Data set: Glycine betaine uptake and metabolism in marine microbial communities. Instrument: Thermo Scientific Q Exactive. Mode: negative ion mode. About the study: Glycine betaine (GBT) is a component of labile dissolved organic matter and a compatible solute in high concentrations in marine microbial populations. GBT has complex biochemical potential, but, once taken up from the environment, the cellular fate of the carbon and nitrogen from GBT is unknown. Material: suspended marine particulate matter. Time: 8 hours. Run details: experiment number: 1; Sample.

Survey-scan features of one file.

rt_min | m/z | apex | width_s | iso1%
11.45 | 107.0350 | 2.8e6 | 4 | -
11.45 | 132.0556 | 1.8e6 | 4 | -
11.45 | 131.0351 | 1.3e6 | 5 | -
11.45 | 91.0289 | 1.1e6 | 4 | -
11.49 | 61.0006 | 1.4e6 | 16 | -
11.59 | 61.0004 | 1.4e6 | 17 | -
11.59 | 60.9828 | 1.4e6 | 7 | -
11.60 | 61.9870 | 2.1e6 | 46 | -
11.63 | 351.0408 | 1.3e6 | 17 | 14
11.66 | 60.9831 | 1.5e6 | 4 | -
11.66 | 60.9667 | 1.2e6 | 4 | -
11.73 | 60.9667 | 1.1e6 | 9 | -
11.76 | 317.0545 | 7.3e6 | 11 | 9
11.77 | 146.0448 | 2.8e6 | 12 | 7
11.79 | 60.9827 | 1.4e6 | 7 | -
11.82 | 60.9832 | 1.4e6 | 9 | -
11.85 | 60.9957 | 6.9e6 | 12 | -
11.85 | 94.9793 | 3.0e6 | 25 | -
11.85 | 61.0004 | 1.2e6 | 21 | -
11.88 | 353.1490 | 4.2e6 | 13 | -
11.91 | 106.0398 | 8.5e6 | 4 | 5
11.91 | 107.0350 | 2.8e6 | 4 | -
11.91 | 109.0395 | 2.1e6 | 4 | -
11.91 | 132.0555 | 2.0e6 | 4 | -
11.91 | 145.0508 | 1.4e6 | 4 | -
11.91 | 91.0289 | 1.3e6 | 4 | -
11.93 | 60.9666 | 1.0e6 | 10 | -
11.97 | 60.9827 | 1.2e6 | 5 | -
11.99 | 65.0132 | 1.1e6 | 4 | -
12.02 | 121.0431 | 1.2e6 | 4 | -
12.08 | 61.0005 | 1.5e6 | 19 | -
12.13 | 60.9827 | 1.3e6 | 9 | -
12.14 | 121.0432 | 5.1e6 | 11 | 4
12.14 | 117.0181 | 1.3e6 | 11 | -
12.37 | 60.9829 | 1.7e6 | 25 | -
12.39 | 60.9957 | 7.8e6 | 46 | -
12.44 | 60.9666 | 1.5e6 | 15 | -
12.45 | 61.0004 | 1.6e6 | 19 | -
12.45 | 61.0165 | 1.1e6 | 16 | -
12.47 | 80.9639 | 1.1e6 | 48 | -
12.50 | 165.0184 | 2.7e6 | 10 | 9
12.53 | 60.9878 | 7.1e6 | 43 | -
12.53 | 61.9959 | 1.0e6 | 721 | -
12.56 | 94.9793 | 2.2e6 | 5 | -
12.56 | 61.0003 | 1.4e6 | 19 | -
12.65 | 94.9793 | 2.1e6 | 4 | -
12.67 | 60.9832 | 1.4e6 | 9 | -
12.72 | 353.1491 | 3.5e6 | 12 | -
12.73 | 60.9666 | 1.4e6 | 8 | -
12.73 | 61.0166 | 1.2e6 | 16 | -
12.89 | 61.0007 | 1.5e6 | 15 | -
12.95 | 60.9829 | 1.6e6 | 21 | -
12.97 | 61.9870 | 1.9e6 | 81 | -
13.06 | 83.0238 | 1.9e6 | 13 | -
13.08 | 60.9828 | 1.5e6 | 13 | -
13.10 | 60.9825 | 1.1e6 | 4 | -
13.11 | 107.0351 | 1.9e6 | 13 | -
13.11 | 132.0555 | 1.2e6 | 15 | -
13.27 | 74.9925 | 1.5e6 | 210 | -
13.33 | 60.9829 | 1.5e6 | 16 | -
13.35 | 60.9957 | 7.1e6 | 32 | -
13.35 | 60.9667 | 1.5e6 | 4 | -
13.40 | 90.9701 | 1.2e6 | 178 | -
13.47 | 60.0079 | 2.2e6 | 234 | 7
13.49 | 94.9793 | 1.8e6 | 104 | -
13.54 | 80.9639 | 1.3e6 | 71 | -
13.55 | 61.0012 | 1.3e6 | 6 | -
13.57 | 60.9831 | 1.3e6 | 4 | -
13.61 | 140.9762 | 6.7e6 | 5 | -
13.63 | 95.9829 | 3.9e6 | 5 | -
13.68 | 65.0132 | 2.3e6 | 4 | -
13.68 | 132.0556 | 1.7e6 | 10 | -
13.68 | 66.0085 | 1.0e6 | 9 | -
13.69 | 60.9877 | 6.0e6 | 6 | -
13.74 | 195.9262 | 2.5e6 | 15 | -
13.74 | 176.9160 | 2.0e6 | 14 | -
13.74 | 97.9629 | 1.4e6 | 16 | -
13.75 | 96.9588 | 9.0e8 | 16 | 0
13.75 | 194.9267 | 1.6e8 | 15 | 0
13.75 | 106.0398 | 1.1e7 | 6 | 4
13.75 | 97.9582 | 7.2e6 | 17 | -
13.75 | 79.9560 | 3.7e6 | 14 | -
13.75 | 83.0238 | 3.5e6 | 5 | -
13.75 | 109.0394 | 3.2e6 | 5 | -
13.75 | 176.9967 | 1.9e6 | 7 | -
13.75 | 65.0132 | 1.5e6 | 5 | -
13.75 | 91.0288 | 1.5e6 | 5 | -
13.75 | 330.8417 | 1.4e6 | 15 | -
13.75 | 145.0509 | 1.4e6 | 6 | -
13.75 | 68.0129 | 1.2e6 | 4 | -
13.75 | 148.0506 | 1.1e6 | 5 | -
13.75 | 92.0241 | 1.1e6 | 5 | -
13.77 | 216.9088 | 3.8e6 | 19 | -
13.77 | 107.0350 | 2.7e6 | 6 | -
13.77 | 292.8949 | 1.3e6 | 9 | -
13.77 | 97.2049 | 1.2e6 | 9 | -
13.77 | 96.7135 | 1.1e6 | 9 | -
13.80 | 314.8643 | 3.8e6 | 15 | 20
13.80 | 61.0009 | 1.2e6 | 13 | -
13.82 | 60.9830 | 1.7e6 | 16 | -
13.82 | 96.9410 | 1.6e6 | 16 | -
13.83 | 216.8964 | 1.4e6 | 22 | -
13.86 | 60.9918 | 7.7e8 | 723 | 1
13.90 | 106.0398 | 8.1e6 | 4 | -
13.90 | 107.0351 | 2.8e6 | 8 | -
13.90 | 61.0020 | 1.1e6 | 9 | -
13.91 | 136.9389 | 1.6e6 | 23 | -
13.91 | 96.9085 | 1.2e6 | 7 | -
13.93 | 60.9666 | 2.7e6 | 7 | -
13.94 | 61.0174 | 1.3e6 | 8 | -
13.96 | 61.0165 | 1.7e6 | 10 | -
13.98 | 60.9878 | 7.8e6 | 90 | -
13.99 | 118.9408 | 1.4e6 | 17 | -
14.02 | 60.9957 | 8.2e6 | 39 | -
14.02 | 88.9867 | 2.2e6 | 15 | -
14.04 | 62.9960 | 8.4e6 | 723 | -
14.14 | 90.9700 | 1.1e6 | 12 | -
14.15 | 60.9834 | 1.2e6 | 6 | -
14.17 | 107.0351 | 2.1e6 | 11 | -
14.17 | 132.0555 | 1.1e6 | 8 | -
14.20 | 60.9823 | 1.1e6 | 6 | -
14.30 | 60.9666 | 1.2e6 | 5 | -
14.31 | 90.9701 | 1.2e6 | 13 | -
14.34 | 60.9831 | 1.4e6 | 12 | -
14.44 | 60.9666 | 1.1e6 | 4 | -
14.47 | 60.0079 | 1.8e6 | 13 | -
14.50 | 106.0398 | 6.9e6 | 12 | -
14.50 | 132.0555 | 1.4e6 | 10 | -
14.50 | 145.0509 | 1.0e6 | 6 | -
14.58 | 60.9831 | 1.3e6 | 14 | -
14.80 | 61.0004 | 1.4e6 | 51 | -
14.88 | 90.9701 | 1.4e6 | 32 | -
14.91 | 60.9832 | 1.3e6 | 12 | -
15.05 | 83.0238 | 1.9e6 | 7 | -
15.08 | 60.9829 | 1.4e6 | 12 | -
15.08 | 121.0507 | 1.0e6 | 17 | -
15.19 | 94.9793 | 1.3e6 | 212 | -
15.22 | 106.0398 | 1.2e7 | 4 | -
15.22 | 83.0238 | 4.3e6 | 4 | -
15.22 | 107.0350 | 4.1e6 | 4 | -
15.22 | 109.0395 | 3.9e6 | 4 | -
15.22 | 132.0555 | 2.3e6 | 8 | -
15.22 | 65.0132 | 2.2e6 | 4 | -
15.22 | 91.0289 | 2.0e6 | 4 | -
15.22 | 145.0509 | 1.8e6 | 4 | -
15.22 | 68.0129 | 1.5e6 | 4 | -
15.22 | 92.0241 | 1.4e6 | 4 | -
15.22 | 148.0505 | 1.3e6 | 4 | -
15.22 | 136.0505 | 1.3e6 | 4 | -
15.22 | 82.0285 | 1.1e6 | 4 | -
15.22 | 163.0615 | 1.1e6 | 4 | -
15.22 | 122.0347 | 1.1e6 | 4 | -
15.22 | 131.0351 | 1.0e6 | 4 | -
15.22 | 66.0084 | 1.0e6 | 14 | -
15.25 | 60.9828 | 1.3e6 | 7 | -
15.27 | 116.9273 | 1.5e6 | 20 | -
15.35 | 60.9666 | 1.5e6 | 8 | -
15.35 | 61.0169 | 1.1e6 | 6 | -
15.40 | 60.9957 | 6.8e6 | 23 | -
15.40 | 90.9701 | 1.4e6 | 18 | -
15.55 | 65.0132 | 1.7e6 | 4 | -
15.55 | 61.0004 | 1.4e6 | 45 | -
15.62 | 60.9828 | 1.3e6 | 10 | -
15.72 | 61.0165 | 1.1e6 | 8 | -
15.74 | 106.0398 | 1.2e7 | 11 | 5
15.74 | 107.0351 | 4.9e6 | 9 | 3
15.74 | 83.0238 | 4.3e6 | 7 | -
15.74 | 109.0395 | 3.7e6 | 9 | 5
15.74 | 145.0509 | 2.6e6 | 8 | -
15.74 | 65.0132 | 2.3e6 | 7 | -
15.74 | 91.0289 | 1.8e6 | 14 | -
15.74 | 68.0129 | 1.8e6 | 7 | -
15.74 | 136.0504 | 1.7e6 | 7 | -
15.74 | 66.0085 | 1.6e6 | 4 | -
15.74 | 148.0505 | 1.6e6 | 9 | -
15.74 | 92.0241 | 1.5e6 | 8 | -
15.74 | 163.0615 | 1.4e6 | 9 | 8
15.74 | 122.0347 | 1.2e6 | 7 | -
15.74 | 131.0352 | 1.2e6 | 12 | -
15.74 | 134.0348 | 1.2e6 | 8 | -
15.74 | 82.0285 | 1.1e6 | 8 | -
15.76 | 132.0556 | 2.1e6 | 14 | -
15.87 | 60.9831 | 1.2e6 | 20 | -
15.96 | 60.9830 | 1.3e6 | 7 | -
15.97 | 61.0009 | 1.1e6 | 11 | -
15.99 | 90.9701 | 1.5e6 | 38 | -
16.02 | 60.9667 | 1.9e6 | 8 | -
16.02 | 61.0165 | 1.3e6 | 14 | -
16.04 | 83.0238 | 1.6e6 | 21 | -
16.07 | 74.9925 | 1.7e6 | 145 | -
16.07 | 60.9827 | 1.3e6 | 6 | -
16.08 | 60.9878 | 7.2e6 | 301 | -
16.10 | 118.0399 | 1.0e6 | 4 | -
16.16 | 131.0352 | 1.0e6 | 8 | -
16.24 | 61.0003 | 1.4e6 | 12 | -
16.33 | 90.9701 | 1.6e6 | 8 | -
16.41 | 65.0132 | 1.6e6 | 8 | -
16.41 | 60.9830 | 1.4e6 | 9 | -
16.46 | 61.0005 | 1.5e6 | 136 | -
16.51 | 60.9831 | 1.1e6 | 8 | -
